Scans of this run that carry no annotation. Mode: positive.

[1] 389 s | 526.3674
113.0728: 5
142.0261: 100
147.1145: 10
161.1308: 9
195.0954: 5
213.1587: 5
213.7581: 5
217.1275: 5
229.0636: 5
255.2052: 5
295.1354: 6
313.1407: 5
339.2688: 5
367.3336: 11
368.3384: 6
385.3503: 7
386.3436: 6
430.2277: 6
437.1898: 6
446.2220: 7
479.2321: 5
506.2778: 5

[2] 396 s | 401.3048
149.1336: 11
151.1057: 11
159.1127: 24
160.1127: 12
161.1369: 15
163.1247: 15
175.0932: 11
187.1458: 12
209.1457: 15
213.1658: 12
223.1696: 11
303.2296: 16
319.2372: 12
331.7375: 10
337.2481: 53
343.2717: 12
356.1582: 12
356.4167: 10
383.2955: 99
384.2988: 31
399.2408: 13
401.3070: 100

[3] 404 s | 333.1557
89.0592: 7
101.0256: 7
109.0650: 6
117.0214: 6
126.9748: 6
132.0264: 6
146.0270: 6
153.0330: 8
156.0352: 7
162.0351: 8
182.0435: 8
183.0433: 8
228.0609: 10
257.0144: 7
271.1204: 6
300.1252: 7
303.1879: 8
309.1063: 7
311.0678: 8
313.1714: 6
313.2659: 7
333.1558: 100

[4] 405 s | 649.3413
133.1011: 3
145.0675: 3
243.1416: 5
245.0505: 4
282.0448: 3
329.1771: 3
332.1374: 4
333.1560: 3
348.1021: 3
349.0754: 3
357.2756: 5
426.2487: 3
448.7531: 4
449.2552: 3
450.2681: 3
490.0607: 3
548.2608: 3
551.8917: 4
619.9540: 3
646.3265: 3
647.3651: 6
649.3400: 100

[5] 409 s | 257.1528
81.0701: 3
135.1165: 4
161.1294: 4
163.0720: 4
170.0767: 5
175.0872: 4
184.0931: 4
203.0554: 4
207.0538: 4
211.0604: 4
216.1286: 10
224.1253: 5
225.1324: 48
228.1329: 4
233.1282: 20
234.1370: 100
237.1408: 16
243.1405: 13
245.8006: 5
246.1461: 47
247.1441: 3
255.1514: 9

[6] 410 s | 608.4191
225.1642: 7
357.2754: 100
358.2814: 33
359.2875: 8
395.2211: 7
410.2592: 12
411.2723: 12
411.7707: 9
413.2346: 23
429.2347: 16
431.2443: 24
433.2522: 11
447.2392: 47
448.2473: 17
449.2577: 41
450.2631: 7
467.2540: 13
579.2650: 7
599.4194: 8
599.9230: 15
600.4171: 10
608.4183: 93

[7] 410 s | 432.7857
121.1003: 10
357.2764: 92
358.2765: 23
394.2721: 11
395.2303: 16
396.2292: 15
400.2522: 12
403.2659: 24
403.7647: 13
411.2700: 46
411.7715: 14
412.2710: 100
412.7705: 69
413.2325: 68
413.2763: 17
414.2353: 27
415.2243: 12
421.2756: 66
421.7777: 22
422.2850: 38
425.2162: 11
431.2477: 100

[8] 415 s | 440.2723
95.0881: 3
121.8932: 5
128.0767: 4
142.0259: 3
155.0084: 4
161.0970: 3
183.0352: 4
198.0478: 3
206.0909: 4
243.2468: 3
253.1709: 4
268.2623: 4
297.2148: 3
299.2552: 100
300.2592: 21
338.0533: 3
349.1524: 3
389.3176: 3
422.2245: 4
422.2709: 11
437.3434: 7
438.2588: 5

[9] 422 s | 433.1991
135.0410: 9
135.1192: 9
153.0579: 11
159.1146: 15
165.0667: 11
179.1424: 9
197.1339: 9
242.0172: 10
243.2101: 8
253.1766: 11
323.1926: 10
338.7228: 13
355.2434: 9
367.2113: 9
369.1960: 9
369.2331: 8
400.3208: 9
409.1991: 10
417.2979: 14
429.1835: 9
431.2377: 13
433.1978: 100

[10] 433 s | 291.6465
84.9584: 52
91.0529: 52
95.0497: 59
109.0701: 73
118.9143: 68
142.1433: 89
167.0232: 50
183.0636: 75
186.0782: 100
199.9754: 66
200.9084: 66
203.1067: 52
212.8822: 66
228.9776: 68
233.2208: 52
240.0336: 64
240.0979: 93
258.0762: 64
267.9423: 59
272.9031: 70
279.1715: 70
279.9193: 75

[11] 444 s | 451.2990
76.0223: 9
83.0910: 5
95.0868: 9
109.0988: 11
121.1029: 12
137.0582: 5
144.0103: 11
146.0060: 5
147.1157: 5
149.1293: 10
162.0218: 32
163.1479: 6
168.8524: 6
179.0488: 100
180.0520: 10
189.1684: 9
217.1944: 10
313.2775: 10
365.1221: 5
433.2977: 5
449.3637: 5
451.2935: 21

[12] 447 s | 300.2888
83.0128: 8
93.0532: 9
111.1182: 16
166.1694: 10
174.9011: 9
186.8612: 10
192.8068: 12
207.9079: 8
211.2047: 12
229.0329: 8
243.0635: 8
248.0714: 9
248.9389: 8
254.2826: 11
255.1250: 11
263.2337: 9
265.2664: 8
276.9035: 8
282.2814: 14
283.2832: 9
285.1769: 9
300.2916: 100

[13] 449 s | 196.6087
109.1010: 7
111.1245: 3
121.0990: 4
131.0013: 16
135.1150: 4
149.0122: 25
155.9724: 5
167.0213: 16
176.0974: 13
185.1013: 100
194.1063: 8

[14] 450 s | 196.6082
81.0610: 9
83.0482: 6
111.9804: 6
131.0017: 31
132.9577: 5
134.0125: 7
139.0046: 6
139.1193: 9
143.9791: 6
149.0099: 10
149.1271: 6
151.9814: 5
153.1217: 5
154.9642: 6
167.0219: 6
172.9755: 15
176.0923: 22
185.0365: 10
185.0999: 100
191.9913: 5

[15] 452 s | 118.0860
116.9708: 10
117.0740: 9
117.1357: 9
117.9582: 7
118.0863: 100

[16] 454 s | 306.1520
104.0949: 44
118.9212: 100
123.1199: 63
131.9997: 54
135.1159: 36
136.9319: 49
138.0648: 34
146.0440: 46
160.9083: 42
184.0745: 64
189.0025: 37
201.0135: 44
236.1238: 54
240.1110: 59
245.2166: 39
251.1252: 49
269.9861: 37
273.9947: 41
276.8560: 36
290.8850: 41
295.1403: 58
304.1448: 53

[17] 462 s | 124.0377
123.0542: 62
123.0850: 15
123.9367: 6
124.0390: 100
124.0867: 35

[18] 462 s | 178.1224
119.0471: 25
120.0492: 5
129.0582: 8
135.9250: 7
138.9961: 12
149.0109: 8
154.9281: 7
155.9328: 7
155.9691: 7
178.1235: 100

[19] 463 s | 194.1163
95.0822: 9
125.0824: 9
135.0397: 12
152.9373: 6
154.0306: 9
154.0483: 8
170.9529: 7
170.9804: 10
190.0239: 10
191.1101: 14
191.9716: 8
194.1143: 100

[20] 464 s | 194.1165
126.9824: 11
134.9676: 11
135.0429: 24
149.0143: 11
151.9836: 14
167.9468: 11
169.9478: 12
176.1358: 14
179.0956: 11
185.0209: 14
194.1196: 100

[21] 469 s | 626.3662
86.0608: 7
109.0294: 6
142.0264: 7
207.0023: 5
226.0564: 6
243.0250: 12
250.0500: 7
268.0623: 4
286.0663: 66
292.3006: 11
293.3054: 9
323.2233: 6
390.2814: 5
534.3214: 14
535.3207: 5
536.3259: 4
588.4298: 4
605.1850: 6
608.3613: 5
623.0283: 4
623.2933: 4
626.3668: 100

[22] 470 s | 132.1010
86.0980: 100
100.9467: 8
113.9631: 40
118.9653: 5
121.9651: 7
123.9224: 5
132.0993: 98

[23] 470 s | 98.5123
79.0184: 23
87.0046: 100
95.0144: 27
96.0082: 18

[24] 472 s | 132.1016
86.0988: 43
87.1022: 8
90.9051: 8
97.0105: 10
100.0107: 8
111.0203: 5
112.9456: 10
113.9612: 5
118.0303: 8
121.9630: 7
132.0994: 100

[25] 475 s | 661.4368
81.0714: 4
137.1329: 4
229.1535: 100
230.1590: 15
389.1830: 6
527.0049: 3
527.1138: 4
658.4664: 4
659.4391: 3
661.4339: 30

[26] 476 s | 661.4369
81.0743: 4
85.0262: 3
137.9321: 5
183.1510: 3
229.1542: 100
230.1534: 9
341.7026: 4
351.1881: 3
375.0687: 3
533.8885: 3
661.4351: 38

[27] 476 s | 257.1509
85.0952: 36
123.0085: 37
128.0611: 47
132.9575: 59
144.0471: 100
150.9680: 25
167.0361: 32
173.9620: 59
176.9978: 28
187.2199: 24
190.0374: 27
210.9214: 43
214.1271: 23
215.8868: 37
216.9674: 41
226.8864: 32
231.8934: 24
245.1187: 32
251.9004: 27
252.9474: 39
253.8761: 25
253.8996: 27

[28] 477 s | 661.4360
103.8632: 6
105.1082: 5
156.0499: 5
170.8878: 4
183.1511: 6
229.1558: 100
230.1565: 25
243.0873: 4
258.7930: 5
278.6913: 5
354.6657: 5
389.1989: 5
405.2282: 5
407.1524: 5
413.3580: 6
431.0735: 6
461.2184: 4
472.6588: 5
645.4367: 5
658.3802: 4
659.4382: 5
661.4346: 43

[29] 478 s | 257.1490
126.0412: 11
142.9526: 8
150.9690: 9
152.0952: 13
152.9715: 8
159.0275: 14
166.9770: 14
169.0144: 9
180.0431: 15
186.0725: 12
190.8689: 10
191.9712: 9
192.9821: 15
210.9254: 13
230.8905: 13
232.9954: 11
233.8967: 17
233.9363: 12
234.0010: 17
237.2078: 13
239.2434: 10
257.1472: 100

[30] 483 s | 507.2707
86.0984: 9
95.0880: 6
104.1088: 9
121.0989: 6
124.9993: 17
131.0316: 4
149.1314: 5
155.1074: 4
166.0641: 5
176.9896: 9
181.0282: 4
184.0726: 40
194.9995: 19
237.0885: 16
313.2711: 21
341.2502: 4
425.1961: 4
487.3304: 5
489.2549: 5
504.2798: 4
505.3405: 4
507.2683: 100

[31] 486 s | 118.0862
114.9671: 6
118.0863: 100

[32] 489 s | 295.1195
121.1041: 22
155.0116: 14
161.9852: 12
169.0003: 14
172.0210: 13
179.0543: 35
182.0401: 14
183.0281: 24
209.0128: 17
215.0242: 15
224.0524: 16
225.0435: 40
226.0833: 13
227.0602: 28
231.0520: 13
243.0531: 35
245.0518: 14
275.1600: 14
278.2479: 19
293.1194: 82
293.2054: 16
295.1161: 100

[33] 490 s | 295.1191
83.0851: 11
91.0582: 11
145.0139: 43
147.0061: 14
149.0001: 11
155.0129: 12
162.9873: 12
172.9821: 15
179.0595: 14
185.0325: 19
193.0716: 17
223.0558: 13
225.0500: 15
226.0504: 11
227.0644: 21
243.0524: 42
245.0684: 29
250.0446: 11
275.1787: 20
293.1182: 100
293.2057: 17
295.1181: 88

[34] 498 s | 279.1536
87.0183: 6
95.0856: 14
97.9936: 7
118.9182: 6
149.0128: 7
155.0780: 10
156.0356: 17
165.0388: 19
167.0172: 9
167.1055: 6
174.0414: 7
191.0232: 11
195.1399: 10
205.0819: 12
217.1566: 6
232.9001: 5
233.0290: 8
233.9333: 9
254.9510: 9
263.1006: 6
271.1725: 6
279.1536: 100

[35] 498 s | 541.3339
147.1154: 3
155.8271: 4
203.0008: 3
265.2534: 3
279.0660: 3
279.1632: 3
339.2230: 4
361.1908: 3
374.4573: 3
379.2803: 6
464.2917: 3
468.0501: 3
494.2207: 4
497.3518: 3
507.4375: 4
507.5218: 6
512.8241: 3
531.0350: 3
538.3192: 6
538.8083: 5
539.3307: 4
541.3349: 100

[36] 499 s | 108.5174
86.0061: 65
87.0013: 88
95.0304: 53
96.0099: 100
98.0147: 65

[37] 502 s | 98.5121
78.0001: 49
86.0069: 38
87.0072: 100
90.9478: 39
95.0078: 52
96.0113: 92
97.0113: 38

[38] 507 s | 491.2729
86.0945: 4
109.1026: 4
176.9921: 24
177.9944: 8
194.9991: 11
226.1340: 4
248.0208: 4
251.0342: 10
278.1097: 6
284.1652: 5
287.2108: 4
323.0247: 5
339.2920: 4
352.2536: 5
398.2850: 4
410.2641: 4
467.1558: 6
470.3150: 4
488.2614: 10
488.3393: 9
489.2485: 4
491.2731: 100

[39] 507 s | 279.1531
82.0779: 9
97.1024: 16
112.9926: 10
123.1024: 16
147.0367: 17
149.0090: 25
156.0368: 9
156.8905: 8
163.0576: 9
184.0688: 9
190.9622: 10
192.9139: 11
192.9556: 10
195.0306: 8
199.1332: 13
206.9998: 8
210.0410: 10
215.0267: 15
218.0432: 10
221.9102: 10
237.0275: 9
279.1530: 100

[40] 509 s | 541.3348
104.1084: 12
109.0960: 5
121.1010: 3
157.0995: 3
171.1224: 4
212.0560: 4
254.9282: 3
309.0299: 4
342.3076: 3
349.2180: 3
365.2807: 4
369.1880: 4
371.1620: 3
382.6932: 3
389.1899: 3
478.9941: 4
487.2573: 4
487.2907: 6
498.1819: 3
524.3725: 4
539.3441: 4
541.3318: 100

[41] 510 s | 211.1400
83.0811: 22
84.0897: 27
85.1032: 54
151.0452: 41
167.1060: 25
173.1313: 44
179.1180: 36
188.1236: 75
189.0424: 31
189.1209: 28
190.0135: 30
197.1242: 100
203.0578: 42
203.9735: 22
204.0671: 23
208.0555: 22
209.1109: 25

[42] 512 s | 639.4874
321.2092: 16
322.2142: 7
339.2199: 100
340.2212: 10
357.2304: 73
358.2315: 20
375.2389: 29
376.2367: 7
639.4857: 84

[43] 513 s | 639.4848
99.0419: 11
185.0056: 12
264.9533: 12
275.1286: 14
291.0905: 12
321.2134: 20
339.2159: 18
357.2284: 40
375.2460: 20
398.2325: 20
401.0449: 12
422.2611: 11
432.8681: 21
449.7678: 15
526.6529: 16
539.2050: 11
543.2676: 12
559.2025: 13
636.3197: 15
636.4343: 16
637.2703: 16
639.4862: 100

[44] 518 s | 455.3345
99.0811: 4
109.0988: 3
115.0412: 5
149.0273: 3
193.0681: 3
195.0683: 3
222.9099: 3
234.0840: 4
258.0443: 4
263.2087: 5
265.1503: 3
314.1350: 3
318.2237: 3
321.1976: 4
355.2103: 3
375.8094: 3
407.2939: 3
415.8823: 4
425.2495: 3
453.2263: 4
453.7918: 5
455.3348: 100

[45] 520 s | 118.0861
94.9432: 10
118.0862: 100

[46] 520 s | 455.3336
161.1313: 12
166.9794: 10
171.1161: 11
172.0833: 12
176.0430: 14
179.1077: 17
190.0485: 10
214.1297: 12
299.1261: 11
306.1001: 10
322.2585: 10
325.1581: 9
354.2640: 9
386.7350: 10
407.1687: 10
407.1939: 11
422.7950: 12
426.2704: 10
444.3048: 11
453.2762: 17
453.3681: 10
455.3338: 100

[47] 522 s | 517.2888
116.0174: 5
165.1014: 5
176.9902: 9
179.0237: 5
191.1011: 5
195.0057: 8
251.0291: 13
251.2001: 4
287.0853: 5
327.2895: 6
352.1693: 6
406.1000: 6
413.2207: 6
430.0495: 5
440.7617: 6
443.2486: 5
452.2418: 7
471.7655: 5
498.2674: 6
515.3615: 7
515.4045: 5
517.2946: 100

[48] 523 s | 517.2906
167.1105: 4
176.9958: 9
195.0063: 6
231.0157: 7
251.0253: 8
290.1837: 5
395.3404: 5
410.8740: 5
425.2388: 10
443.2508: 4
463.3293: 5
468.7122: 6
475.1389: 4
480.2800: 5
487.0452: 9
491.0137: 5
498.7891: 5
499.3776: 8
501.2703: 5
515.3074: 6
515.3467: 6
517.2951: 100

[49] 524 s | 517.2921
95.0869: 3
144.0723: 3
161.1337: 3
176.9895: 11
181.0069: 4
195.0038: 6
223.0161: 4
237.1100: 4
248.0210: 5
251.0265: 19
324.2350: 5
324.8282: 4
397.1342: 4
411.9051: 4
423.2072: 3
425.2388: 12
429.2261: 3
500.2715: 4
511.2794: 4
513.0602: 3
515.3682: 5
517.2951: 100

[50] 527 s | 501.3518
145.0506: 6
149.0540: 8
232.0475: 7
238.1036: 7
279.1379: 7
317.1674: 7
321.2422: 6
327.2930: 10
340.1873: 6
344.1277: 6
361.2504: 6
379.1481: 6
433.2002: 7
436.2884: 8
461.2547: 9
463.2821: 7
495.2077: 7
497.8150: 6
498.4388: 6
499.2832: 17
499.3200: 32
501.3560: 100

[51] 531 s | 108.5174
77.0043: 88
77.9975: 69
95.0138: 100
97.0125: 95

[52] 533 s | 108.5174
77.9986: 75
85.0090: 67
87.0044: 80
96.0119: 100
96.0255: 80
98.0102: 60
100.0162: 90
106.0157: 88

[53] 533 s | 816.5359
156.0549: 7
184.0725: 24
185.0727: 9
215.1360: 100
216.1406: 8
233.1683: 8
257.2016: 6
261.1593: 9
311.1765: 6
314.2487: 6
319.1355: 6
358.8421: 5
473.2175: 6
539.3647: 9
556.3805: 14
666.7865: 6
692.3923: 6
693.9564: 6
809.8351: 6
813.6854: 11
814.7169: 7
816.5392: 51

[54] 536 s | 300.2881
84.0918: 13
109.0994: 12
134.1036: 9
134.9294: 11
137.9177: 8
152.1516: 9
159.0073: 10
167.1430: 9
192.9165: 9
199.0949: 7
203.0011: 7
216.8828: 9
222.2273: 8
243.0740: 7
255.2207: 12
261.9020: 10
277.9640: 7
281.2368: 8
282.2753: 8
283.2625: 12
298.3056: 7
300.2913: 100

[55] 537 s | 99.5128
78.0006: 20
79.9956: 10
87.0049: 48
96.0104: 100
97.0106: 96
97.0294: 16
98.0077: 37

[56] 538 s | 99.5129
74.9386: 12
78.0006: 15
78.9989: 19
87.0046: 89
90.9442: 14
96.0113: 46
97.0104: 100
97.0304: 18

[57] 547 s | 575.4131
86.1013: 5
149.1318: 5
149.9894: 7
164.0067: 4
192.0268: 4
227.1781: 7
228.8853: 5
242.0679: 8
302.1078: 6
345.9172: 4
425.3188: 4
433.3244: 5
434.1598: 4
438.1464: 5
441.4032: 4
441.5161: 5
487.3203: 6
539.6894: 5
557.3381: 4
572.2845: 5
573.3870: 5
575.4109: 100

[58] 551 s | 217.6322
79.0564: 6
81.0697: 11
93.0715: 7
95.0867: 5
96.0872: 6
109.0994: 6
123.1150: 6
131.0007: 38
144.0541: 8
149.0129: 40
151.9341: 6
161.1312: 6
163.1461: 6
167.0231: 11
174.9603: 7
175.9609: 7
192.1081: 6
195.1235: 7
197.1201: 100
197.2440: 7
198.1237: 6
206.1257: 57

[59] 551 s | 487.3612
134.0326: 5
163.0725: 6
175.1460: 5
191.9836: 6
220.8774: 6
257.1925: 4
287.2417: 4
291.1891: 5
293.0891: 6
303.2575: 5
313.1544: 5
342.2484: 6
361.6971: 7
393.2106: 5
404.0341: 5
411.2052: 6
418.2612: 5
423.3271: 6
454.3324: 5
485.2586: 8
485.3107: 19
487.3607: 100

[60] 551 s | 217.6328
81.0742: 3
83.0859: 5
95.0831: 10
105.0699: 4
116.9685: 5
121.1003: 5
131.0015: 19
131.9792: 4
135.0045: 5
135.1176: 6
149.0119: 41
153.9393: 6
159.9446: 4
166.9800: 3
167.0208: 15
168.0245: 4
197.1215: 100
198.1232: 4
203.1601: 4
206.1239: 59
207.1286: 5
215.1295: 4

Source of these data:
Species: Mus musculus
Mass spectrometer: maXis
Material: feces
Strain: C57Bl/6
Health: NASH, obesity, HCC
Method: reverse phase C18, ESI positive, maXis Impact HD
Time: 11 months
Extract: ethanol-water (9:1)
Genotype: wild type
Antibiotics: none
Treatment: high-fat diet
Title: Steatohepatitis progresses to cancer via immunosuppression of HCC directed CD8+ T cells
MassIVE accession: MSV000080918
